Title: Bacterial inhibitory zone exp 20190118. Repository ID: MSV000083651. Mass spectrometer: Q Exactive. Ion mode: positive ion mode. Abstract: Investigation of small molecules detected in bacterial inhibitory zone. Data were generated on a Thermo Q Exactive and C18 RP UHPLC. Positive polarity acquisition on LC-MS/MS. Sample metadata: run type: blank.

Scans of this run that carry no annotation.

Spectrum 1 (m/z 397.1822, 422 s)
- (97.0647, 6)
- (99.0435, 6)
- (121.0618, 9)
- (123.0416, 56)
- (137.0576, 22)
- (153.0518, 6)
- (163.0732, 7)
- (177.0882, 7)
- (179.0669, 13)
- (181.0830, 12)
- (193.0834, 27)
- (195.0980, 8)
- (207.0992, 17)
- (209.0786, 90)
- (211.0928, 5)
- (223.0928, 8)
- (225.0736, 6)
- (235.0930, 6)
- (237.1099, 50)
- (239.0879, 8)
- (249.1085, 7)
- (251.1250, 6)
- (267.1207, 24)
- (309.1302, 5)
- (309.1655, 7)
- (323.1452, 9)
- (365.1543, 11)
- (397.1804, 100)

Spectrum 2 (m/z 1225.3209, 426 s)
- (91.0574, 100)
- (93.0548, 13)
- (149.0449, 8)
- (167.0552, 33)
- (168.0566, 10)
- (169.0525, 8)
- (225.0422, 23)
- (239.0954, 12)
- (268.9777, 10)
- (285.0096, 39)
- (286.0100, 23)
- (287.0066, 28)
- (299.0611, 33)
- (300.0629, 27)
- (301.0583, 27)
- (302.0591, 15)
- (355.0703, 32)
- (356.0714, 34)
- (357.0681, 48)
- (358.0690, 23)
- (359.0273, 28)
- (359.0675, 9)
- (360.0288, 28)
- (361.0275, 40)
- (362.0294, 12)
- (371.1014, 8)
- (429.0856, 11)
- (431.0890, 13)

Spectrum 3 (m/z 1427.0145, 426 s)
- (85.1012, 10)
- (126.8719, 2)
- (157.1452, 2)
- (170.9079, 3)
- (260.1183, 2)
- (279.9459, 2)
- (327.0782, 59)
- (328.0812, 18)
- (453.2202, 34)
- (454.2239, 13)
- (472.2684, 3)
- (567.9410, 3)
- (579.3600, 38)
- (580.3601, 19)
- (696.1686, 3)
- (705.5013, 100)
- (706.5032, 95)
- (1358.3566, 3)

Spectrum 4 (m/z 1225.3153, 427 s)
- (91.0575, 100)
- (93.0543, 11)
- (167.0553, 35)
- (169.0532, 9)
- (223.0639, 10)
- (225.0439, 24)
- (239.0953, 15)
- (268.9788, 12)
- (285.0097, 33)
- (286.0103, 18)
- (287.0093, 26)
- (299.0624, 52)
- (300.0615, 32)
- (301.0593, 34)
- (302.0602, 15)
- (355.0704, 57)
- (356.0708, 39)
- (357.0682, 56)
- (358.0684, 18)
- (359.0280, 39)
- (359.0663, 10)
- (360.0288, 33)
- (361.0259, 47)
- (362.0259, 20)
- (375.0803, 9)
- (430.0903, 10)
- (431.0867, 12)
- (432.0890, 9)

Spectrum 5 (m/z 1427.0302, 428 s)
- (85.1013, 8)
- (327.0781, 36)
- (453.2185, 26)
- (579.3603, 30)
- (705.5009, 100)

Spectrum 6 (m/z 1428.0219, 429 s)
- (85.1013, 11)
- (184.7849, 2)
- (327.0783, 58)
- (328.0811, 14)
- (453.2184, 29)
- (454.2257, 13)
- (495.3835, 3)
- (579.3588, 35)
- (580.3625, 21)
- (705.5009, 93)
- (706.5043, 100)
- (1179.9047, 3)
- (1322.6097, 3)

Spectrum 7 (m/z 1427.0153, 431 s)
- (85.1014, 4)
- (327.0783, 33)
- (453.2185, 20)
- (579.3590, 28)
- (705.5009, 100)

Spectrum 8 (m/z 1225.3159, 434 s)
- (91.0574, 100)
- (92.0566, 12)
- (93.0544, 9)
- (167.0551, 28)
- (225.0433, 17)
- (227.0407, 14)
- (239.0953, 9)
- (268.9784, 10)
- (285.0100, 31)
- (286.0105, 19)
- (287.0067, 28)
- (288.0054, 11)
- (299.0622, 45)
- (300.0624, 32)
- (301.0597, 32)
- (302.0606, 12)
- (303.0215, 9)
- (355.0704, 52)
- (356.0709, 37)
- (357.0679, 52)
- (358.0691, 32)
- (359.0284, 35)
- (360.0280, 30)
- (361.0258, 40)
- (362.0272, 16)
- (371.1022, 12)
- (430.0882, 11)
- (431.0862, 14)

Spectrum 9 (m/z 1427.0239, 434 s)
- (85.1013, 13)
- (91.8703, 3)
- (251.0465, 2)
- (327.0782, 59)
- (328.0815, 17)
- (453.2192, 38)
- (454.2242, 13)
- (579.3600, 37)
- (580.3628, 25)
- (705.5013, 95)
- (706.5045, 100)
- (967.2014, 2)

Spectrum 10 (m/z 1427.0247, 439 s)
- (85.1014, 8)
- (327.0783, 43)
- (453.2191, 25)
- (579.3601, 32)
- (705.5012, 100)

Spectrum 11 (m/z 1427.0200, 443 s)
- (85.1013, 14)
- (327.0397, 3)
- (327.0783, 60)
- (328.0807, 15)
- (453.2190, 33)
- (454.2223, 17)
- (579.3597, 39)
- (580.3634, 20)
- (705.5015, 100)
- (706.5042, 91)

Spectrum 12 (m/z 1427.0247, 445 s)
- (85.1012, 8)
- (251.0473, 3)
- (327.0782, 45)
- (453.2200, 25)
- (579.3599, 34)
- (705.5009, 100)

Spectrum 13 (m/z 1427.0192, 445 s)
- (85.1014, 7)
- (327.0782, 34)
- (453.2191, 24)
- (579.3601, 26)
- (705.5012, 100)

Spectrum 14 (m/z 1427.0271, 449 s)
- (82.8841, 2)
- (85.1014, 12)
- (111.9712, 2)
- (116.8665, 3)
- (273.2535, 2)
- (318.8378, 3)
- (327.0783, 68)
- (328.0808, 14)
- (359.9593, 3)
- (453.2183, 35)
- (454.2227, 13)
- (579.3597, 38)
- (580.3633, 22)
- (705.5010, 100)
- (706.5043, 97)

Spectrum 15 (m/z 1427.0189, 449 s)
- (85.1011, 16)
- (151.9222, 2)
- (271.8929, 2)
- (327.0782, 57)
- (328.0808, 13)
- (453.2200, 36)
- (454.2217, 13)
- (529.8289, 3)
- (579.3603, 33)
- (580.3638, 21)
- (705.5010, 95)
- (706.5038, 100)
- (1134.0160, 4)

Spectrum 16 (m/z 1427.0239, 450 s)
- (85.1013, 13)
- (94.8548, 3)
- (256.9482, 3)
- (327.0783, 61)
- (328.0825, 12)
- (412.3309, 3)
- (453.2190, 33)
- (454.2233, 16)
- (505.2988, 3)
- (579.3608, 30)
- (580.3635, 20)
- (705.5015, 97)
- (706.5043, 100)
- (749.4109, 3)
- (1329.1605, 4)

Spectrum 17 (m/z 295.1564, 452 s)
- (90.9767, 100)
- (123.0416, 27)
- (123.0802, 2)
- (137.0573, 6)
- (158.9642, 41)
- (179.0679, 34)
- (181.0838, 4)
- (195.0992, 33)
- (207.0998, 3)
- (221.1150, 3)
- (226.9518, 8)
- (235.1304, 3)
- (237.1099, 75)

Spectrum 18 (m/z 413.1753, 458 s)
- (121.0625, 22)
- (123.0417, 100)
- (125.0214, 6)
- (137.0571, 33)
- (165.0524, 11)
- (177.0884, 7)
- (179.0678, 15)
- (181.0831, 14)
- (191.0675, 6)
- (193.0838, 10)
- (195.0992, 5)
- (197.0786, 12)
- (207.0994, 10)
- (209.0786, 86)
- (219.0994, 6)
- (223.0944, 45)
- (225.0736, 11)
- (230.0742, 5)
- (237.1096, 10)
- (246.8219, 5)
- (251.0887, 17)
- (253.1041, 9)
- (265.1042, 10)
- (267.1206, 12)
- (283.1165, 31)
- (325.1619, 6)
- (339.1412, 8)
- (413.1694, 47)

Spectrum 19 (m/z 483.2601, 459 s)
- (121.0623, 13)
- (123.0416, 100)
- (123.0805, 12)
- (137.0578, 29)
- (153.0523, 9)
- (163.0735, 8)
- (177.0888, 15)
- (179.0681, 25)
- (179.1042, 8)
- (181.0836, 34)
- (193.0838, 20)
- (195.0991, 38)
- (197.0790, 11)
- (207.0996, 9)
- (209.0782, 13)
- (223.0942, 17)
- (235.1302, 21)
- (237.1103, 75)
- (239.0896, 9)
- (251.1257, 18)
- (253.1053, 12)
- (295.1508, 44)
- (309.1660, 8)
- (311.1461, 16)
- (311.1815, 9)
- (353.1938, 13)
- (409.2216, 7)
- (483.2570, 83)

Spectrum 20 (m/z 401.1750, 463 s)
- (76.9931, 6)
- (80.9480, 8)
- (91.9544, 5)
- (121.0624, 14)
- (123.0417, 100)
- (125.0220, 6)
- (137.0575, 65)
- (158.9643, 8)
- (179.0677, 16)
- (181.0842, 12)
- (195.0999, 9)
- (196.9792, 7)
- (197.0785, 48)
- (211.0942, 31)
- (213.1101, 6)
- (253.1058, 17)
- (253.1396, 10)
- (271.1161, 28)
- (312.2969, 9)
- (326.7515, 7)
- (327.1411, 11)
- (401.1794, 30)

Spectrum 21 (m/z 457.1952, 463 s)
- (79.0911, 3)
- (121.0623, 12)
- (122.0345, 3)
- (123.0417, 47)
- (133.8752, 3)
- (137.0573, 36)
- (164.0817, 6)
- (165.0529, 6)
- (179.0677, 9)
- (181.0844, 4)
- (184.8889, 100)
- (185.8896, 4)
- (193.0842, 5)
- (195.0986, 8)
- (197.0782, 12)
- (211.0941, 6)
- (218.9583, 3)
- (221.1151, 4)
- (237.1100, 8)
- (252.8765, 65)
- (253.1041, 5)
- (267.1192, 6)
- (269.1349, 3)
- (320.8650, 24)
- (327.1400, 6)
- (443.7229, 3)
- (448.1383, 3)
- (457.1992, 6)

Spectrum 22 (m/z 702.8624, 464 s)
- (90.9767, 37)
- (158.9642, 47)
- (226.9516, 100)
- (294.9392, 5)
- (362.9265, 20)
- (430.9139, 6)

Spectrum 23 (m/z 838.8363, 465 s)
- (90.9767, 28)
- (158.9642, 45)
- (226.9517, 100)
- (294.9388, 6)
- (362.9265, 26)
- (430.9138, 23)
- (498.9015, 2)

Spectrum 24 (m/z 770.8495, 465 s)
- (90.9767, 29)
- (158.9642, 44)
- (226.9516, 100)
- (294.9393, 5)
- (362.9263, 23)
- (430.9133, 12)

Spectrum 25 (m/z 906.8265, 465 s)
- (90.9767, 26)
- (158.9645, 38)
- (206.9990, 3)
- (226.9516, 100)
- (242.1905, 3)
- (294.8840, 6)
- (294.9398, 3)
- (362.9268, 25)
- (430.9155, 23)
- (632.4350, 3)
- (642.3695, 3)
- (756.0560, 3)
- (766.3249, 3)
- (865.8974, 3)

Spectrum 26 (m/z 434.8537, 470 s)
- (90.9767, 100)
- (105.0218, 2)
- (220.9347, 64)
- (238.9397, 2)
- (288.9225, 27)
- (415.8146, 3)

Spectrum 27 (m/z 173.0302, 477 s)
- (90.9032, 4)
- (99.0033, 11)
- (122.0192, 57)
- (131.9299, 4)
- (132.0036, 19)
- (149.9405, 9)
- (150.0142, 100)
- (173.0300, 2)

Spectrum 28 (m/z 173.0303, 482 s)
- (90.9033, 5)
- (99.0033, 9)
- (122.0193, 54)
- (131.9297, 4)
- (132.0036, 17)
- (149.9406, 14)
- (150.0143, 100)
